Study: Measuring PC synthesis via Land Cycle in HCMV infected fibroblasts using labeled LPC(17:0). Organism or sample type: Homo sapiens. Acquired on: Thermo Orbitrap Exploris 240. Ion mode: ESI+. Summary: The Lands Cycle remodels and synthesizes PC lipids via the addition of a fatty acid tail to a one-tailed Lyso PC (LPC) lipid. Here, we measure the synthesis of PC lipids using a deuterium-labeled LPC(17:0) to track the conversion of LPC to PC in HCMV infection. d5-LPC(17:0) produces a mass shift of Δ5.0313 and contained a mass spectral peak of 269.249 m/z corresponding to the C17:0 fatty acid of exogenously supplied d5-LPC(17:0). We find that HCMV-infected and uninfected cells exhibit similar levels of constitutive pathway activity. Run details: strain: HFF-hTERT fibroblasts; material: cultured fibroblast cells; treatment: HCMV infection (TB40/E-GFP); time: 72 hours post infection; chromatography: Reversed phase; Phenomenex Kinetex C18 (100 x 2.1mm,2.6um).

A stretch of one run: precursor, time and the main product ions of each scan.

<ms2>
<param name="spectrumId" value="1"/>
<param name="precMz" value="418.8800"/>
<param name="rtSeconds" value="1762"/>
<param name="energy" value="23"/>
<mz_array>60.992 146.963 195.245 202.078 228.961</mz_array>
<intensity_array>21 26 20 100 31</intensity_array>
</ms2>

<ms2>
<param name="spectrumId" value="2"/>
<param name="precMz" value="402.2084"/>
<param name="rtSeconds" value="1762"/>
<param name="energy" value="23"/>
<mz_array>71.879 188.909 202.078 228.970 268.888 365.101</mz_array>
<intensity_array>13 15 100 17 15 14</intensity_array>
</ms2>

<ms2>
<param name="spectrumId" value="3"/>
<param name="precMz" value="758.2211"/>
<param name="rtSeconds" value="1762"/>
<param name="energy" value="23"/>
<mz_array>88.935 104.059 149.045 155.081 165.855 167.056 202.078 221.085 225.044 238.216 239.095 241.202 281.051 295.104 299.062 320.116 341.018 355.069 359.029 363.160 415.037 429.089 503.107</mz_array>
<intensity_array>6 5 11 5 6 14 35 22 6 5 18 5 43 9 100 6 9 46 38 6 31 68 59</intensity_array>
</ms2>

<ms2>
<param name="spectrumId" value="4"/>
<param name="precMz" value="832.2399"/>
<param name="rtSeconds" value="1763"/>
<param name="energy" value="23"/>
<mz_array>107.967 160.023 167.057 202.078 223.181 228.962 239.095 251.779 259.317 281.052 299.062 313.978 355.070 359.029 359.732 415.037 669.025 706.875</mz_array>
<intensity_array>12 11 10 66 12 37 22 10 10 23 28 12 100 13 11 32 10 11</intensity_array>
</ms2>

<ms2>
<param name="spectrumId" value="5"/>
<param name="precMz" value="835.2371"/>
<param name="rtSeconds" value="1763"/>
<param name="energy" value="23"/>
<mz_array>107.967 155.904 170.885 202.078 218.047 279.797 357.068 435.285 455.193 635.266 707.652</mz_array>
<intensity_array>25 15 20 100 16 16 25 18 19 18 18</intensity_array>
</ms2>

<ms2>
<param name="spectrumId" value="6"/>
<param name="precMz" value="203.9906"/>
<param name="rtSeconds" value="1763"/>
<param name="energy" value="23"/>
<mz_array>202.078 203.991</mz_array>
<intensity_array>81 100</intensity_array>
</ms2>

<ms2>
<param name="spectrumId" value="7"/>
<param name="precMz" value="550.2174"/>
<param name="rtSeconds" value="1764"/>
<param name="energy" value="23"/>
<mz_array>98.037 98.131 126.947 177.078 202.078 382.350</mz_array>
<intensity_array>14 15 17 19 100 18</intensity_array>
</ms2>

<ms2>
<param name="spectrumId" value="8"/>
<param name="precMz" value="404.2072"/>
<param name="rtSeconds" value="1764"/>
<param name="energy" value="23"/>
<mz_array>50.592 52.585 53.973 58.355 68.411 77.262 81.864 83.701 97.843 116.552 133.243 141.628 161.353 170.305 174.242</mz_array>
<intensity_array>91 83 88 93 83 79 92 87 79 86 100 81 97 86 88</intensity_array>
</ms2>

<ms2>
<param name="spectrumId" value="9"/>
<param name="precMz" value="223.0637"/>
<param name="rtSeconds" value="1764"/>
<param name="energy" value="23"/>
<mz_array>84.805 183.376 223.063</mz_array>
<intensity_array>15 15 100</intensity_array>
</ms2>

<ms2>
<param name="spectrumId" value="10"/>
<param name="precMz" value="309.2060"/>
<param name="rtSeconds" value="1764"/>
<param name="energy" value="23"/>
<mz_array>51.926 59.026 118.098 120.133</mz_array>
<intensity_array>86 95 96 100</intensity_array>
</ms2>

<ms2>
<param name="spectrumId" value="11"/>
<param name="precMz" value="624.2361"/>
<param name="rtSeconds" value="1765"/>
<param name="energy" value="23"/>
<mz_array>68.541 100.069 103.242 111.184 250.536 336.441</mz_array>
<intensity_array>91 99 84 81 100 89</intensity_array>
</ms2>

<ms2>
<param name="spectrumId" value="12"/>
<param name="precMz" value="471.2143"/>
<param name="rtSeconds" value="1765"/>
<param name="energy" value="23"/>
<mz_array>108.862 116.129 183.828 228.970 367.678 471.213</mz_array>
<intensity_array>20 22 23 74 23 100</intensity_array>
</ms2>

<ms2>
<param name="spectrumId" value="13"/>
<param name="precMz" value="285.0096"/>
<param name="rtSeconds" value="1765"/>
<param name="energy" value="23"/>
<mz_array>206.039 226.045 275.790</mz_array>
<intensity_array>100 90 96</intensity_array>
</ms2>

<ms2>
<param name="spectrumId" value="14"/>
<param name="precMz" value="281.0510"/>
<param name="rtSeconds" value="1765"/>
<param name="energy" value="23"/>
<mz_array>96.942 182.152 259.142 281.051</mz_array>
<intensity_array>28 28 39 100</intensity_array>
</ms2>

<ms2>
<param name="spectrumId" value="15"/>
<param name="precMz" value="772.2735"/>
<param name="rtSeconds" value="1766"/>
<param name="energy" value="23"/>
<mz_array>93.108 124.975 228.960 228.976 311.346 684.979</mz_array>
<intensity_array>18 18 100 45 16 19</intensity_array>
</ms2>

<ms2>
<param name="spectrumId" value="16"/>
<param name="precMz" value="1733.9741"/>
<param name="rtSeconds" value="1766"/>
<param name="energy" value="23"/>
<mz_array>152.736 247.616 260.608 304.856 406.559 453.668 539.577 801.327 1022.295 1049.701 1109.252</mz_array>
<intensity_array>90 84 93 84 88 100 97 85 89 78 84</intensity_array>
</ms2>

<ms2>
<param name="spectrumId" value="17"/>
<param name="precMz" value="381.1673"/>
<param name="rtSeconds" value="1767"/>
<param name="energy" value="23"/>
<mz_array>126.144 197.830 203.790 381.167</mz_array>
<intensity_array>6 5 5 100</intensity_array>
</ms2>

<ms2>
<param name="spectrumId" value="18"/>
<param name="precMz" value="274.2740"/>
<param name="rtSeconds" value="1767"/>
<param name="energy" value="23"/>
<mz_array>58.013 86.957 100.127 103.995 121.972 177.185 222.885 228.969 274.274</mz_array>
<intensity_array>7 5 6 5 6 6 6 8 100</intensity_array>
</ms2>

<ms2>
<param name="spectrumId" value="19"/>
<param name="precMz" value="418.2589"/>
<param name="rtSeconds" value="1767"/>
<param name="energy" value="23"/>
<mz_array>114.136 145.827 147.868 151.946 228.965</mz_array>
<intensity_array>84 86 76 96 100</intensity_array>
</ms2>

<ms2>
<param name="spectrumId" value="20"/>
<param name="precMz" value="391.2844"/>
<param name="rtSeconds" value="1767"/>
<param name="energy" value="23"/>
<mz_array>54.286 74.406 75.498 83.264 96.494 105.699 106.374 119.789 149.282 183.241 192.557 202.066 228.966</mz_array>
<intensity_array>53 46 48 54 51 47 56 52 50 55 55 100 76</intensity_array>
</ms2>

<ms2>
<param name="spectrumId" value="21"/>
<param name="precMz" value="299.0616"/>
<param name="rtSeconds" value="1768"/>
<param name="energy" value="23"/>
<mz_array>68.054 84.014 84.064 183.884 202.066 228.964</mz_array>
<intensity_array>51 48 51 51 100 96</intensity_array>
</ms2>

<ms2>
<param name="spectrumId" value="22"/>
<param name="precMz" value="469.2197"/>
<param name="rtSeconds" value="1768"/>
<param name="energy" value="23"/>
<mz_array>53.892 65.988 98.083 163.041 228.966 267.296 416.848 469.220</mz_array>
<intensity_array>26 25 24 26 29 28 27 100</intensity_array>
</ms2>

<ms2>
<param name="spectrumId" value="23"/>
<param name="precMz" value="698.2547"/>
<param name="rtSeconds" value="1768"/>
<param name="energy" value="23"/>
<mz_array>88.978 144.845 250.183 369.124 396.256 436.125</mz_array>
<intensity_array>81 99 100 95 82 89</intensity_array>
</ms2>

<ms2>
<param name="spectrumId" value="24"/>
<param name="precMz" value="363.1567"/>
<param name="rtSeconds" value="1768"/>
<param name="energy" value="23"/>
<mz_array>197.197 202.066 228.970 233.054 266.783 363.157</mz_array>
<intensity_array>18 32 28 27 18 100</intensity_array>
</ms2>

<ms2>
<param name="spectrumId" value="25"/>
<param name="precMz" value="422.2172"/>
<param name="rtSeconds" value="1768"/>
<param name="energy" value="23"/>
<mz_array>52.403 54.217 54.335 55.911 57.254 69.228 105.412 135.805 159.535 182.404 195.556 203.070 242.410 332.237</mz_array>
<intensity_array>90 85 89 94 98 82 91 93 86 99 87 85 92 100</intensity_array>
</ms2>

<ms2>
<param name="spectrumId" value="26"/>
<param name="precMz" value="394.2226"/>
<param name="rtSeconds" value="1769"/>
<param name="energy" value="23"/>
<mz_array>54.976 68.935 136.926 140.987 202.066 228.966 271.726</mz_array>
<intensity_array>40 37 38 37 100 93 37</intensity_array>
</ms2>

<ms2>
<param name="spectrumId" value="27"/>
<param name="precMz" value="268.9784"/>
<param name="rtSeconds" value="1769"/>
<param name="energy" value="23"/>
<mz_array>190.876 228.967</mz_array>
<intensity_array>39 100</intensity_array>
</ms2>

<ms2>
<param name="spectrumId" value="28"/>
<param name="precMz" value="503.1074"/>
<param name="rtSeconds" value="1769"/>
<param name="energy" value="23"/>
<mz_array>124.030 146.953 149.045 247.908 281.051 289.260 299.061 389.869 415.036</mz_array>
<intensity_array>32 36 51 46 38 34 100 33 85</intensity_array>
</ms2>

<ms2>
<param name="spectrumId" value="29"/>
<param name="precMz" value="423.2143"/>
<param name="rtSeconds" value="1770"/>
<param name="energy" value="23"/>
<mz_array>112.031 112.986 119.905 121.023 136.882 139.888 368.708 423.214</mz_array>
<intensity_array>5 5 5 6 5 5 5 100</intensity_array>
</ms2>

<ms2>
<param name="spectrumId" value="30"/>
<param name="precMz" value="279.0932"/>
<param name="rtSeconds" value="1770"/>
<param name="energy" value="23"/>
<mz_array>52.970 69.934 73.888 151.914 279.093</mz_array>
<intensity_array>6 5 6 6 100</intensity_array>
</ms2>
